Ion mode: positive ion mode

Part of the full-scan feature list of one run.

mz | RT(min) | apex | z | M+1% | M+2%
692.702 | 16.00 | 2.8e1 | - | - | -
665.681 | 16.00 | 2.4e1 | - | - | -
532.491 | 16.00 | 2.2e1 | - | - | -
863.520 | 16.00 | 1.9e1 | - | - | -
675.680 | 16.00 | 1.6e1 | - | - | -
228.202 | 16.01 | 6.1e1 | - | - | -
624.650 | 16.01 | 4.1e1 | 1 | 54 | -
581.586 | 16.01 | 3.8e1 | - | - | -
617.423 | 16.01 | 3.5e1 | - | - | -
615.567 | 16.01 | 3.1e1 | - | - | -
702.696 | 16.01 | 2.8e1 | - | - | -
633.612 | 16.01 | 2.7e1 | - | - | -
112.088 | 16.01 | 1.5e1 | - | - | -
250.184 | 16.02 | 7.0e1 | 1 | 22 | -
332.296 | 16.02 | 3.8e1 | - | - | -
603.574 | 16.02 | 3.5e1 | - | - | -
182.197 | 16.02 | 3.3e1 | - | - | -
633.631 | 16.02 | 3.0e1 | - | - | -
631.593 | 16.02 | 2.8e1 | - | - | -
142.996 | 16.02 | 1.8e1 | - | - | -
445.325 | 16.02 | 1.5e1 | - | - | -
756.560 | 16.02 | 5.4e1 | - | - | -
140.998 | 16.02 | 3.7e1 | - | - | -
595.605 | 16.02 | 3.6e1 | - | - | -
672.653 | 16.02 | 2.8e1 | - | - | -
706.708 | 16.02 | 1.9e1 | - | - | -
102.134 | 16.02 | 1.7e1 | - | - | -
726.706 | 16.02 | 1.5e1 | - | - | -
607.606 | 16.03 | 3.8e1 | - | - | -
492.263 | 16.03 | 2.4e1 | - | - | -
558.514 | 16.03 | 1.7e1 | - | - | -
576.554 | 16.04 | 5.5e1 | - | - | -
275.278 | 16.04 | 4.6e1 | - | - | -
200.173 | 16.04 | 3.9e1 | - | - | -
410.245 | 16.04 | 2.8e1 | - | - | -
637.658 | 16.04 | 2.7e1 | - | - | -
484.495 | 16.04 | 1.8e1 | - | - | -
684.654 | 16.04 | 1.5e1 | - | - | -
646.629 | 16.05 | 5.0e1 | 1 | 64 | -
616.590 | 16.05 | 4.9e1 | - | - | -
638.659 | 16.05 | 4.4e1 | 1 | 52 | -
522.512 | 16.05 | 4.1e1 | - | - | -
649.656 | 16.05 | 3.2e1 | - | - | -
200.168 | 16.05 | 3.2e1 | - | - | -
545.488 | 16.05 | 2.0e1 | - | - | -
183.143 | 16.05 | 1.5e1 | - | - | -
634.630 | 16.06 | 5.9e1 | - | - | -
630.596 | 16.06 | 4.6e1 | 1 | 64 | -
141.961 | 16.06 | 2.4e1 | - | - | -
927.255 | 16.06 | 1.6e1 | - | - | -
630.606 | 16.07 | 4.2e1 | - | - | -
662.654 | 16.07 | 3.8e1 | - | - | -
567.581 | 16.07 | 3.5e1 | - | - | -
508.497 | 16.07 | 2.9e1 | - | - | -
571.481 | 16.07 | 2.2e1 | - | - | -
651.674 | 16.07 | 2.2e1 | - | - | -
715.208 | 16.07 | 2.1e1 | - | - | -
492.453 | 16.07 | 1.8e1 | - | - | -
184.991 | 16.08 | 5.0e1 | - | - | -
546.501 | 16.08 | 3.1e1 | - | - | -
700.662 | 16.08 | 2.9e1 | - | - | -
496.484 | 16.08 | 2.8e1 | - | - | -
223.992 | 16.08 | 2.7e1 | - | - | -
645.625 | 16.08 | 2.2e1 | - | - | -
484.400 | 16.08 | 2.1e1 | - | - | -
518.474 | 16.08 | 2.0e1 | - | - | -
596.618 | 16.08 | 5.1e1 | - | - | -
674.665 | 16.08 | 3.2e1 | - | - | -
692.721 | 16.08 | 3.0e1 | - | - | -
556.588 | 16.08 | 3.0e1 | - | - | -
553.553 | 16.08 | 2.8e1 | - | - | -
537.531 | 16.08 | 2.8e1 | - | - | -
141.991 | 16.08 | 2.6e1 | - | - | -
706.721 | 16.08 | 2.4e1 | - | - | -
584.629 | 16.08 | 2.1e1 | - | - | -
561.526 | 16.08 | 2.1e1 | - | - | -
441.319 | 16.08 | 1.8e1 | - | - | -
791.545 | 16.08 | 1.5e1 | - | - | -
582.603 | 16.09 | 5.9e1 | - | - | -
618.596 | 16.09 | 5.4e1 | - | - | -
536.530 | 16.09 | 4.3e1 | - | - | -
605.582 | 16.09 | 3.1e1 | - | - | -
600.544 | 16.09 | 2.9e1 | - | - | -
663.661 | 16.09 | 2.7e1 | - | - | -
103.961 | 16.09 | 2.5e1 | - | - | -
399.315 | 16.09 | 2.1e1 | - | - | -
509.485 | 16.09 | 2.0e1 | - | - | -
665.685 | 16.09 | 1.9e1 | - | - | -
523.513 | 16.09 | 1.8e1 | - | - | -
688.683 | 16.10 | 4.1e1 | - | - | -
625.639 | 16.10 | 2.9e1 | - | - | -
704.724 | 16.10 | 2.8e1 | - | - | -
520.494 | 16.10 | 2.3e1 | - | - | -
626.577 | 16.10 | 2.1e1 | - | - | -
659.620 | 16.10 | 1.9e1 | - | - | -
617.585 | 16.11 | 4.1e1 | - | - | -
678.687 | 16.11 | 3.6e1 | - | - | -
526.537 | 16.11 | 3.4e1 | - | - | -
628.571 | 16.11 | 2.7e1 | - | - | -
577.548 | 16.11 | 2.2e1 | - | - | -
611.644 | 16.11 | 1.9e1 | - | - | -
391.296 | 16.11 | 1.9e1 | - | - | -
694.736 | 16.11 | 1.8e1 | - | - | -
593.587 | 16.12 | 5.3e1 | - | - | -
633.614 | 16.12 | 2.9e1 | - | - | -
684.643 | 16.12 | 2.6e1 | - | - | -
598.631 | 16.12 | 2.2e1 | - | - | -
480.452 | 16.12 | 1.6e1 | - | - | -
675.677 | 16.12 | 1.6e1 | - | - | -
620.620 | 16.13 | 6.8e1 | - | - | -
538.540 | 16.13 | 5.2e1 | - | - | -
619.599 | 16.13 | 4.0e1 | - | - | -
656.605 | 16.13 | 3.0e1 | - | - | -
541.557 | 16.13 | 1.9e1 | - | - | -
443.333 | 16.13 | 1.6e1 | - | - | -
284.303 | 16.13 | 1.6e1 | - | - | -
484.383 | 16.13 | 1.6e1 | - | - | -
384.352 | 16.13 | 1.5e1 | - | - | -
650.664 | 16.13 | 5.0e1 | - | - | -
664.675 | 16.13 | 3.9e1 | - | - | -
595.603 | 16.13 | 3.6e1 | - | - | -
591.565 | 16.14 | 4.3e1 | - | - | -
567.570 | 16.14 | 4.1e1 | - | - | -
757.551 | 16.14 | 2.8e1 | - | - | -
570.608 | 16.14 | 2.5e1 | - | - | -
496.497 | 16.14 | 1.8e1 | - | - | -
498.503 | 16.14 | 1.8e1 | - | - | -
557.481 | 16.14 | 1.5e1 | - | - | -
562.537 | 16.15 | 5.0e1 | - | - | -
510.506 | 16.15 | 3.4e1 | - | - | -
621.626 | 16.15 | 3.3e1 | - | - | -
663.676 | 16.15 | 2.6e1 | - | - | -
716.706 | 16.15 | 2.2e1 | - | - | -
663.481 | 16.15 | 2.1e1 | - | - | -
675.663 | 16.15 | 1.8e1 | - | - | -
594.600 | 16.16 | 6.8e1 | - | - | -
184.990 | 16.16 | 4.9e1 | - | - | -
589.553 | 16.16 | 4.1e1 | - | - | -
565.558 | 16.16 | 3.8e1 | - | - | -
702.695 | 16.16 | 2.2e1 | - | - | -
514.537 | 16.16 | 1.5e1 | - | - | -
341.282 | 16.16 | 1.5e1 | - | - | -
672.646 | 16.17 | 3.4e1 | - | - | -
525.515 | 16.17 | 3.0e1 | - | - | -
611.631 | 16.17 | 2.8e1 | - | - | -
645.623 | 16.17 | 2.7e1 | - | - | -
688.672 | 16.17 | 2.7e1 | - | - | -
656.618 | 16.17 | 2.4e1 | - | - | -
763.534 | 16.17 | 2.0e1 | - | - | -
284.920 | 16.17 | 2.0e1 | - | - | -
670.635 | 16.17 | 2.0e1 | - | - | -
635.476 | 16.17 | 1.7e1 | - | - | -
170.102 | 16.17 | 1.6e1 | - | - | -
268.233 | 16.18 | 6.2e1 | - | - | -
618.606 | 16.18 | 5.2e1 | - | - | -
632.617 | 16.18 | 5.1e1 | - | - | -
311.326 | 16.18 | 4.1e1 | - | - | -
251.202 | 16.18 | 3.1e1 | - | - | -
651.668 | 16.18 | 2.8e1 | - | - | -
671.639 | 16.18 | 2.4e1 | - | - | -
680.709 | 16.18 | 2.4e1 | - | - | -
647.632 | 16.18 | 2.4e1 | - | - | -
687.664 | 16.18 | 2.1e1 | - | - | -
290.215 | 16.19 | 6.4e1 | - | - | -
588.556 | 16.19 | 4.0e1 | - | - | -
674.666 | 16.19 | 3.5e1 | - | - | -
301.297 | 16.19 | 3.4e1 | - | - | -
629.593 | 16.19 | 3.0e1 | - | - | -
523.506 | 16.19 | 2.7e1 | - | - | -
702.684 | 16.19 | 2.7e1 | - | - | -
757.575 | 16.19 | 2.2e1 | - | - | -
636.649 | 16.19 | 5.2e1 | - | - | -
596.627 | 16.19 | 4.7e1 | - | - | -
250.186 | 16.19 | 3.6e1 | - | - | -
228.200 | 16.19 | 3.4e1 | - | - | -
599.421 | 16.19 | 2.2e1 | - | - | -
145.959 | 16.19 | 2.1e1 | - | - | -
804.561 | 16.19 | 2.1e1 | - | - | -
535.506 | 16.19 | 2.0e1 | - | - | -
497.492 | 16.19 | 1.8e1 | - | - | -
136.025 | 16.19 | 1.7e1 | - | - | -
672.657 | 16.20 | 2.8e1 | - | - | -
583.616 | 16.20 | 2.7e1 | - | - | -
645.599 | 16.20 | 2.4e1 | - | - | -
718.716 | 16.20 | 1.8e1 | - | - | -
608.620 | 16.21 | 5.9e1 | - | - | -
648.654 | 16.21 | 5.9e1 | - | - | -
568.584 | 16.21 | 5.6e1 | - | - | -
756.572 | 16.21 | 4.1e1 | - | - | -
676.685 | 16.21 | 3.8e1 | - | - | -
662.664 | 16.21 | 3.8e1 | - | - | -
631.601 | 16.21 | 2.7e1 | - | - | -
243.894 | 16.21 | 2.3e1 | - | - | -
521.491 | 16.21 | 1.8e1 | - | - | -
434.327 | 16.21 | 1.6e1 | - | - | -
604.587 | 16.22 | 6.0e1 | - | - | -
690.695 | 16.22 | 2.8e1 | 1 | 49 | -
589.557 | 16.22 | 2.4e1 | - | - | -
677.675 | 16.22 | 2.3e1 | - | - | -
558.505 | 16.22 | 2.0e1 | - | - | -
146.989 | 16.23 | 4.2e1 | - | - | -
496.487 | 16.23 | 2.9e1 | - | - | -
413.276 | 16.23 | 2.4e1 | - | - | -
547.500 | 16.23 | 2.0e1 | - | - | -
646.621 | 16.24 | 4.3e1 | - | - | -
537.512 | 16.24 | 3.0e1 | - | - | -
401.297 | 16.24 | 2.8e1 | - | - | -
584.612 | 16.24 | 2.4e1 | - | - | -
102.090 | 16.24 | 1.7e1 | - | - | -
554.573 | 16.24 | 5.4e1 | - | - | -
536.526 | 16.24 | 3.8e1 | - | - | -
756.550 | 16.24 | 3.3e1 | - | - | -
678.682 | 16.24 | 3.0e1 | - | - | -
243.888 | 16.24 | 2.9e1 | - | - | -
629.583 | 16.24 | 2.7e1 | - | - | -
498.510 | 16.24 | 2.5e1 | 1 | 49 | -
391.280 | 16.24 | 2.0e1 | - | - | -
528.422 | 16.24 | 1.7e1 | - | - | -
648.643 | 16.25 | 4.8e1 | 1 | 51 | -
644.624 | 16.25 | 4.1e1 | - | - | -
605.589 | 16.25 | 3.8e1 | - | - | -
553.567 | 16.25 | 3.5e1 | - | - | -
603.568 | 16.25 | 3.4e1 | - | - | -
642.608 | 16.25 | 3.4e1 | - | - | -
621.613 | 16.25 | 3.4e1 | - | - | -
623.630 | 16.25 | 2.8e1 | - | - | -
523.504 | 16.25 | 2.2e1 | - | - | -
149.026 | 16.25 | 1.6e1 | - | - | -
620.620 | 16.26 | 6.3e1 | - | - | -
664.670 | 16.26 | 4.6e1 | - | - | -
633.157 | 16.26 | 4.5e1 | - | - | -
634.159 | 16.26 | 3.7e1 | - | - | -
567.568 | 16.26 | 3.5e1 | - | - | -
628.205 | 16.26 | 3.5e1 | 1 | 64 | -
385.292 | 16.26 | 2.6e1 | - | - | -
610.631 | 16.27 | 3.9e1 | - | - | -
644.613 | 16.27 | 3.3e1 | - | - | -
547.503 | 16.27 | 2.3e1 | - | - | -
112.090 | 16.27 | 1.9e1 | - | - | -
700.664 | 16.27 | 1.9e1 | - | - | -
506.477 | 16.27 | 1.8e1 | - | - | -
609.617 | 16.28 | 3.9e1 | - | - | -
526.535 | 16.28 | 3.2e1 | - | - | -
652.671 | 16.28 | 3.0e1 | - | - | -
676.692 | 16.28 | 2.9e1 | - | - | -
601.549 | 16.28 | 2.5e1 | - | - | -
689.686 | 16.28 | 2.0e1 | - | - | -
588.542 | 16.29 | 4.9e1 | - | - | -
582.595 | 16.29 | 4.8e1 | - | - | -
756.571 | 16.29 | 3.3e1 | - | - | -
522.498 | 16.29 | 2.9e1 | - | - | -
508.483 | 16.29 | 2.6e1 | - | - | -
243.894 | 16.29 | 2.3e1 | - | - | -
371.277 | 16.29 | 1.7e1 | - | - | -
740.729 | 16.29 | 1.5e1 | - | - | -
540.556 | 16.30 | 4.6e1 | - | - | -
632.621 | 16.30 | 4.6e1 | - | - | -
593.586 | 16.30 | 4.1e1 | - | - | -
539.534 | 16.30 | 2.8e1 | - | - | -
525.521 | 16.30 | 2.7e1 | - | - | -
615.566 | 16.30 | 2.4e1 | - | - | -
625.661 | 16.30 | 1.6e1 | - | - | -
580.584 | 16.30 | 6.7e1 | - | - | -
678.691 | 16.30 | 3.5e1 | - | - | -
656.600 | 16.30 | 3.1e1 | - | - | -
319.307 | 16.30 | 3.0e1 | - | - | -
666.689 | 16.30 | 2.9e1 | - | - | -
313.241 | 16.30 | 2.6e1 | - | - | -
587.545 | 16.30 | 1.9e1 | - | - | -
624.640 | 16.31 | 4.6e1 | - | - | -
553.553 | 16.31 | 3.6e1 | - | - | -
551.545 | 16.31 | 2.7e1 | - | - | -
539.543 | 16.31 | 2.7e1 | - | - | -
484.399 | 16.31 | 2.3e1 | - | - | -
182.969 | 16.31 | 2.1e1 | - | - | -
223.992 | 16.31 | 1.9e1 | - | - | -
586.533 | 16.31 | 1.9e1 | - | - | -
927.241 | 16.31 | 1.6e1 | - | - | -
616.585 | 16.32 | 4.8e1 | - | - | -
339.357 | 16.32 | 2.9e1 | - | - | -
702.687 | 16.32 | 2.6e1 | - | - | -
599.528 | 16.32 | 2.3e1 | - | - | -
715.206 | 16.32 | 1.6e1 | - | - | -
527.536 | 16.32 | 1.5e1 | - | - | -
578.571 | 16.33 | 6.2e1 | - | - | -
647.636 | 16.33 | 3.8e1 | - | - | -
629.597 | 16.33 | 2.7e1 | - | - | -
625.632 | 16.33 | 2.7e1 | - | - | -
520.494 | 16.33 | 2.3e1 | - | - | -
597.621 | 16.33 | 2.2e1 | - | - | -
217.109 | 16.33 | 2.1e1 | - | - | -
641.573 | 16.33 | 1.5e1 | - | - | -
648.655 | 16.34 | 4.4e1 | - | - | -
406.338 | 16.34 | 4.1e1 | - | - | -
143.966 | 16.34 | 3.8e1 | - | - | -
665.657 | 16.34 | 2.6e1 | - | - | -
445.331 | 16.34 | 2.5e1 | - | - | -
530.456 | 16.35 | 1.6e1 | - | - | -
603.561 | 16.35 | 3.6e1 | - | - | -
609.601 | 16.35 | 3.4e1 | - | - | -
141.984 | 16.35 | 2.4e1 | - | - | -
881.624 | 16.35 | 2.0e1 | - | - | -
552.557 | 16.36 | 5.6e1 | - | - | -
660.643 | 16.36 | 3.9e1 | - | - | -
551.531 | 16.36 | 3.4e1 | - | - | -
703.589 | 16.36 | 2.0e1 | - | - | -
646.635 | 16.37 | 4.6e1 | - | - | -
547.487 | 16.37 | 2.3e1 | - | - | -
691.696 | 16.37 | 2.0e1 | - | - | -
644.625 | 16.38 | 3.9e1 | - | - | -
589.555 | 16.38 | 3.0e1 | - | - | -
556.574 | 16.38 | 2.3e1 | - | - | -
525.528 | 16.38 | 2.2e1 | - | - | -
273.173 | 16.38 | 1.9e1 | - | - | -
620.617 | 16.39 | 5.4e1 | - | - | -
644.610 | 16.39 | 3.4e1 | - | - | -
577.557 | 16.39 | 3.3e1 | - | - | -
617.580 | 16.39 | 3.0e1 | - | - | -
653.606 | 16.39 | 1.9e1 | - | - | -
612.542 | 16.39 | 1.9e1 | - | - | -
570.465 | 16.39 | 1.8e1 | - | - | -
531.387 | 16.39 | 1.8e1 | - | - | -
580.590 | 16.40 | 6.3e1 | - | - | -
579.567 | 16.40 | 4.2e1 | - | - | -
313.246 | 16.40 | 3.3e1 | - | - | -
645.619 | 16.40 | 3.0e1 | - | - | -
583.612 | 16.40 | 2.5e1 | - | - | -
112.094 | 16.40 | 2.1e1 | - | - | -
136.024 | 16.40 | 2.0e1 | - | - | -
541.560 | 16.40 | 1.7e1 | - | - | -
676.676 | 16.41 | 4.3e1 | - | - | -
548.522 | 16.41 | 3.9e1 | - | - | -
600.548 | 16.41 | 3.4e1 | - | - | -
574.535 | 16.41 | 3.2e1 | - | - | -
670.623 | 16.41 | 2.4e1 | - | - | -
837.610 | 16.41 | 2.3e1 | - | - | -
539.532 | 16.41 | 2.3e1 | - | - | -
575.413 | 16.41 | 1.6e1 | - | - | -
552.547 | 16.41 | 5.0e1 | - | - | -
610.637 | 16.41 | 4.3e1 | - | - | -
184.992 | 16.41 | 3.8e1 | - | - | -
593.590 | 16.41 | 3.8e1 | - | - | -
591.571 | 16.41 | 3.7e1 | - | - | -
542.570 | 16.41 | 2.5e1 | - | - | -
763.520 | 16.41 | 1.9e1 | - | - | -
355.291 | 16.41 | 1.5e1 | - | - | -
632.608 | 16.42 | 5.1e1 | - | - | -
596.610 | 16.42 | 4.7e1 | - | - | -
610.629 | 16.42 | 4.2e1 | - | - | -
336.333 | 16.42 | 3.9e1 | - | - | -
589.547 | 16.42 | 2.9e1 | - | - | -
615.556 | 16.42 | 2.8e1 | - | - | -
648.639 | 16.43 | 5.4e1 | - | - | -
638.655 | 16.43 | 3.7e1 | - | - | -
652.684 | 16.43 | 3.5e1 | - | - | -
139.991 | 16.43 | 3.3e1 | - | - | -
663.479 | 16.43 | 2.5e1 | - | - | -
688.671 | 16.43 | 2.2e1 | - | - | -
525.519 | 16.43 | 2.1e1 | - | - | -
730.716 | 16.43 | 1.7e1 | - | - | -
495.483 | 16.43 | 1.6e1 | - | - | -
550.534 | 16.44 | 5.3e1 | - | - | -
662.663 | 16.44 | 4.5e1 | - | - | -
609.615 | 16.44 | 3.8e1 | - | - | -
614.566 | 16.44 | 3.4e1 | - | - | -
631.597 | 16.44 | 3.2e1 | - | - | -
586.529 | 16.44 | 3.0e1 | - | - | -
793.577 | 16.44 | 2.9e1 | - | - | -
647.623 | 16.44 | 2.9e1 | - | - | -
103.959 | 16.44 | 2.1e1 | - | - | -
557.484 | 16.44 | 2.0e1 | - | - | -
541.446 | 16.44 | 1.5e1 | - | - | -
582.598 | 16.45 | 6.1e1 | - | - | -
537.527 | 16.45 | 2.6e1 | - | - | -
508.484 | 16.45 | 2.5e1 | - | - | -
657.600 | 16.45 | 2.5e1 | - | - | -
443.346 | 16.45 | 2.5e1 | - | - | -
243.892 | 16.45 | 2.0e1 | - | - | -
147.938 | 16.45 | 1.5e1 | - | - | -
618.598 | 16.46 | 5.7e1 | - | - | -
536.522 | 16.46 | 3.9e1 | - | - | -
565.551 | 16.46 | 3.4e1 | - | - | -
526.537 | 16.46 | 3.0e1 | - | - | -
744.604 | 16.46 | 2.7e1 | 1 | 54 | -
186.984 | 16.46 | 1.9e1 | - | - | -
630.590 | 16.46 | 4.6e1 | - | - | -
638.666 | 16.46 | 2.9e1 | - | - | -
535.503 | 16.46 | 2.4e1 | - | - | -
684.651 | 16.46 | 2.2e1 | - | - | -
551.546 | 16.47 | 2.5e1 | - | - | -
665.692 | 16.47 | 2.5e1 | - | - | -
661.656 | 16.47 | 1.7e1 | - | - | -
653.676 | 16.47 | 1.6e1 | - | - | -
568.590 | 16.48 | 4.6e1 | - | - | -
583.594 | 16.48 | 2.4e1 | - | - | -
651.665 | 16.48 | 2.1e1 | - | - | -
538.533 | 16.49 | 4.3e1 | - | - | -
639.224 | 16.49 | 4.0e1 | - | - | -
534.507 | 16.49 | 3.2e1 | - | - | -
397.335 | 16.49 | 2.4e1 | - | - | -
